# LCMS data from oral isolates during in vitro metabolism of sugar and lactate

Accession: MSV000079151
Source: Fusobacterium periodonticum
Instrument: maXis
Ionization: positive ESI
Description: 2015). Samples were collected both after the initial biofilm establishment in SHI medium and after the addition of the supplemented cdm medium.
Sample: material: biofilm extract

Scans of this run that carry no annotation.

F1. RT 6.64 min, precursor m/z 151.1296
103.0529 : 2 / 107.0717 : 3 / 110.0074 : 2 / 120.0805 : 26 / 120.1155 : 3 / 122.0603 : 3 / 122.0932 : 3 / 132.0016 : 3 / 134.0953 : 36 / 135.1043 : 100 / 136.1071 : 8 / 138.0961 : 2 / 149.1158 : 4 / 151.1304 : 16

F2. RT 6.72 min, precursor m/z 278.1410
105.0689 : 33 / 146.9334 : 37 / 152.9994 : 34 / 183.0334 : 64 / 190.0049 : 35 / 193.9952 : 37 / 201.0438 : 32 / 212.9434 : 100 / 221.1281 : 32 / 232.0046 : 32 / 232.9605 : 33 / 235.9591 : 32 / 246.9930 : 37 / 253.9697 : 35

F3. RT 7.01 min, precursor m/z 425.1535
123.1180 : 16 / 133.0125 : 13 / 173.8593 : 17 / 211.8981 : 15 / 240.2338 : 13 / 272.9877 : 18 / 284.8731 : 15 / 295.1899 : 13 / 299.1766 : 13 / 347.2717 : 13 / 348.0769 : 13 / 383.0869 : 13 / 402.0007 : 13 / 425.1586 : 100

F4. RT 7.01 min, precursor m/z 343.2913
105.0342 : 8 / 109.0992 : 7 / 127.1138 : 8 / 167.0802 : 7 / 183.1687 : 8 / 188.1249 : 7 / 216.9573 : 8 / 219.0055 : 7 / 240.2327 : 100 / 240.2739 : 7 / 241.2360 : 18 / 242.2440 : 9 / 244.9859 : 8 / 343.2912 : 18

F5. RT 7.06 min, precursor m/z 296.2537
111.1164 : 8 / 123.0274 : 11 / 160.9858 : 10 / 207.9218 : 13 / 214.9189 : 14 / 234.9603 : 9 / 245.1042 : 12 / 249.1495 : 12 / 256.9596 : 10 / 257.2451 : 8 / 260.0025 : 9 / 277.2193 : 11 / 294.2229 : 8 / 296.2556 : 100

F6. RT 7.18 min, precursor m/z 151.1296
99.9869 : 4 / 106.0678 : 4 / 107.0735 : 4 / 110.9697 : 4 / 119.0687 : 4 / 120.0811 : 11 / 128.0210 : 4 / 132.0032 : 10 / 133.0869 : 7 / 134.0949 : 45 / 135.1031 : 100 / 136.1062 : 13 / 148.1106 : 6 / 151.1296 : 26

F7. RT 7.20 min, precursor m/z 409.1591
164.9364 : 10 / 174.8974 : 11 / 219.0730 : 10 / 246.9116 : 12 / 272.1005 : 10 / 306.9023 : 11 / 323.2275 : 16 / 327.9365 : 10 / 339.2262 : 10 / 339.9377 : 10 / 341.2102 : 11 / 352.8383 : 10 / 366.1010 : 11 / 409.1623 : 100

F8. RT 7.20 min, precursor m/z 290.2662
118.0826 : 9 / 179.9767 : 9 / 185.9582 : 13 / 203.1371 : 8 / 205.1617 : 11 / 229.2360 : 8 / 235.9437 : 8 / 242.2501 : 43 / 243.2454 : 8 / 253.9029 : 12 / 261.9509 : 10 / 272.2581 : 9 / 287.1247 : 10 / 290.2668 : 100

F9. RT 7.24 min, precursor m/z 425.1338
128.9830 : 8 / 135.0053 : 8 / 157.9049 : 7 / 181.0811 : 9 / 184.9446 : 9 / 240.0024 : 8 / 286.0264 : 11 / 326.9174 : 10 / 334.9656 : 7 / 356.8121 : 7 / 358.0990 : 7 / 378.8372 : 9 / 378.8837 : 7 / 425.1391 : 100

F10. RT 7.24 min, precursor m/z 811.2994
132.9872 : 3 / 313.3158 : 3 / 409.1696 : 3 / 410.1578 : 3 / 411.1656 : 5 / 425.1354 : 100 / 426.1380 : 22 / 427.1371 : 11 / 433.8892 : 2 / 440.4054 : 3 / 582.7488 : 3 / 601.9147 : 3 / 679.6024 : 3 / 686.9427 : 3

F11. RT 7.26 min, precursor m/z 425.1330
143.9595 : 13 / 158.9319 : 10 / 201.9277 : 14 / 218.9317 : 9 / 228.9710 : 9 / 259.9288 : 10 / 269.9872 : 10 / 295.2104 : 10 / 313.2053 : 10 / 340.0515 : 12 / 362.2462 : 9 / 365.1041 : 10 / 369.3986 : 11 / 425.1348 : 100

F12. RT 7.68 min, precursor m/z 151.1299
107.0788 : 2 / 115.0528 : 2 / 120.0801 : 9 / 122.0602 : 3 / 122.0954 : 4 / 134.0965 : 38 / 135.1040 : 100 / 136.1070 : 16 / 148.1086 : 5 / 151.1315 : 14

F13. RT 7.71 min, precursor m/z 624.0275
269.9362 : 3 / 331.9538 : 3 / 351.9582 : 3 / 391.9701 : 3 / 393.9693 : 5 / 413.9757 : 3 / 415.9745 : 3 / 455.9871 : 5 / 475.9919 : 3 / 477.9875 : 6 / 540.0033 : 11 / 558.0220 : 5 / 622.0282 : 100 / 624.0308 : 3

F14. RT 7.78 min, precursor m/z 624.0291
289.9434 : 4 / 290.9232 : 3 / 311.9473 : 3 / 393.9708 : 5 / 413.9738 : 6 / 415.9685 : 3 / 455.9815 : 4 / 475.9928 : 6 / 477.9901 : 7 / 540.0056 : 17 / 541.0024 : 3 / 558.0151 : 5 / 622.0295 : 100 / 624.0352 : 4

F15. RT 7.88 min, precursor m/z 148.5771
92.0474 : 4 / 93.0679 : 5 / 106.0040 : 5 / 106.0647 : 3 / 115.0550 : 3 / 120.0805 : 6 / 121.0883 : 4 / 122.0646 : 3 / 122.0932 : 3 / 124.0162 : 4 / 132.0766 : 4 / 134.0959 : 27 / 135.1039 : 100 / 136.1091 : 7

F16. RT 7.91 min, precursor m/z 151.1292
85.0170 : 3 / 94.0663 : 3 / 96.0579 : 3 / 108.0808 : 5 / 120.0813 : 7 / 121.0793 : 3 / 122.0188 : 3 / 122.0944 : 3 / 132.0031 : 4 / 134.0962 : 31 / 135.1039 : 100 / 136.1085 : 14 / 149.0615 : 3 / 151.1290 : 32

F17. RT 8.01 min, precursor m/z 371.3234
152.9402 : 13 / 186.9583 : 13 / 208.9016 : 14 / 211.2078 : 14 / 226.9727 : 13 / 243.9372 : 12 / 268.2628 : 100 / 269.2668 : 31 / 270.2783 : 17 / 270.9792 : 13 / 316.9867 : 15 / 328.9717 : 14 / 349.0071 : 16 / 371.3223 : 37

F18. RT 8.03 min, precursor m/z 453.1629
135.0031 : 6 / 150.0255 : 7 / 201.1650 : 6 / 287.8674 : 7 / 319.3050 : 5 / 320.3942 : 6 / 375.8183 : 7 / 398.3621 : 5 / 402.8806 : 10 / 405.2677 : 6 / 409.0948 : 6 / 411.2271 : 5 / 450.2966 : 6 / 453.1668 : 100

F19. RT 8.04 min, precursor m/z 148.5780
93.0699 : 7 / 104.0534 : 4 / 106.0033 : 4 / 120.0802 : 10 / 122.0626 : 4 / 122.0933 : 4 / 124.0154 : 9 / 132.0052 : 3 / 133.0906 : 3 / 133.9576 : 3 / 134.0962 : 45 / 135.1034 : 100 / 136.1081 : 3 / 137.0760 : 3

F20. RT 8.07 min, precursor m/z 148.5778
91.0534 : 3 / 106.0040 : 6 / 106.0628 : 3 / 107.0056 : 3 / 119.0731 : 3 / 120.0822 : 13 / 121.0861 : 4 / 123.0717 : 3 / 124.0145 : 5 / 133.0960 : 4 / 134.0971 : 36 / 135.1038 : 100 / 136.1043 : 5 / 142.0272 : 4

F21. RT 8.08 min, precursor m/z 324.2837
170.9301 : 10 / 232.0410 : 12 / 236.1976 : 10 / 245.1542 : 11 / 255.9113 : 14 / 269.9709 : 13 / 277.9457 : 19 / 279.2845 : 14 / 283.2631 : 14 / 285.2729 : 12 / 293.9364 : 16 / 303.1035 : 10 / 313.1046 : 11 / 324.2871 : 100

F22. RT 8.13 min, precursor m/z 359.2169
174.0616 : 11 / 195.1835 : 12 / 195.9852 : 12 / 247.1965 : 10 / 247.9418 : 9 / 261.8996 : 12 / 270.1934 : 11 / 285.1085 : 10 / 300.1380 : 11 / 319.1059 : 8 / 322.9391 : 9 / 339.2008 : 10 / 357.2060 : 10 / 359.2211 : 100

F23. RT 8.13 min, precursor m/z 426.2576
142.0296 : 14 / 155.0071 : 13 / 175.0344 : 15 / 198.0551 : 20 / 254.2452 : 30 / 278.9222 : 13 / 285.1589 : 13 / 285.2410 : 100 / 286.2449 : 21 / 287.2484 : 15 / 364.9523 : 13 / 365.2082 : 34 / 408.2484 : 40 / 426.2595 : 18

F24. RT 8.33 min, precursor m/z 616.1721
315.1116 : 16 / 358.2046 : 15 / 422.9527 : 13 / 432.8246 : 13 / 464.4781 : 14 / 467.2789 : 13 / 496.8492 : 14 / 499.1631 : 14 / 500.1819 : 15 / 545.1478 : 17 / 557.1650 : 50 / 558.1690 : 20 / 593.9679 : 14 / 616.1744 : 100

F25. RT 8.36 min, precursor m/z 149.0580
94.0671 : 3 / 105.0352 : 6 / 106.0667 : 3 / 107.0750 : 3 / 120.0787 : 11 / 121.0312 : 3 / 121.0845 : 6 / 122.0954 : 5 / 133.0882 : 5 / 133.9644 : 4 / 134.0956 : 23 / 135.1041 : 100 / 136.1077 : 11 / 149.0596 : 13

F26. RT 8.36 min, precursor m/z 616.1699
107.9691 : 11 / 332.9217 : 11 / 336.8660 : 11 / 337.1003 : 42 / 343.1043 : 12 / 369.8079 : 13 / 375.8372 : 12 / 492.5332 : 11 / 498.1438 : 19 / 511.1641 : 11 / 557.1635 : 25 / 558.1629 : 26 / 573.9900 : 12 / 616.1732 : 100

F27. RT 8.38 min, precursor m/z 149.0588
93.0315 : 3 / 93.0487 : 3 / 104.0066 : 5 / 105.0320 : 30 / 106.0032 : 13 / 106.0647 : 3 / 115.9662 : 3 / 120.0797 : 15 / 124.0158 : 5 / 132.0049 : 3 / 134.0963 : 43 / 135.1043 : 100 / 136.1070 : 10 / 149.0600 : 58

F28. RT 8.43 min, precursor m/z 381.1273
198.9187 : 8 / 205.9077 : 8 / 267.9604 : 8 / 278.8623 : 8 / 318.1324 : 8 / 320.0309 : 8 / 323.2064 : 8 / 324.2064 : 7 / 328.9683 : 10 / 342.0548 : 7 / 346.0416 : 8 / 360.0112 : 9 / 361.6709 : 8 / 381.1299 : 100

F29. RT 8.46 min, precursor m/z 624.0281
269.9372 : 4 / 309.9530 : 3 / 331.9535 : 4 / 352.9461 : 4 / 393.9680 : 5 / 413.9753 : 8 / 475.9912 : 6 / 477.9917 : 7 / 540.0089 : 12 / 541.0040 : 3 / 558.0134 : 5 / 559.0087 : 3 / 622.0283 : 100 / 624.0316 : 4

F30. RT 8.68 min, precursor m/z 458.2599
165.0540 : 8 / 172.9468 : 10 / 189.1280 : 9 / 315.3800 : 8 / 317.3872 : 11 / 357.1749 : 12 / 389.2269 : 8 / 397.2086 : 21 / 399.2321 : 9 / 415.2234 : 57 / 416.2268 : 12 / 417.2255 : 10 / 448.5116 : 9 / 458.2616 : 100
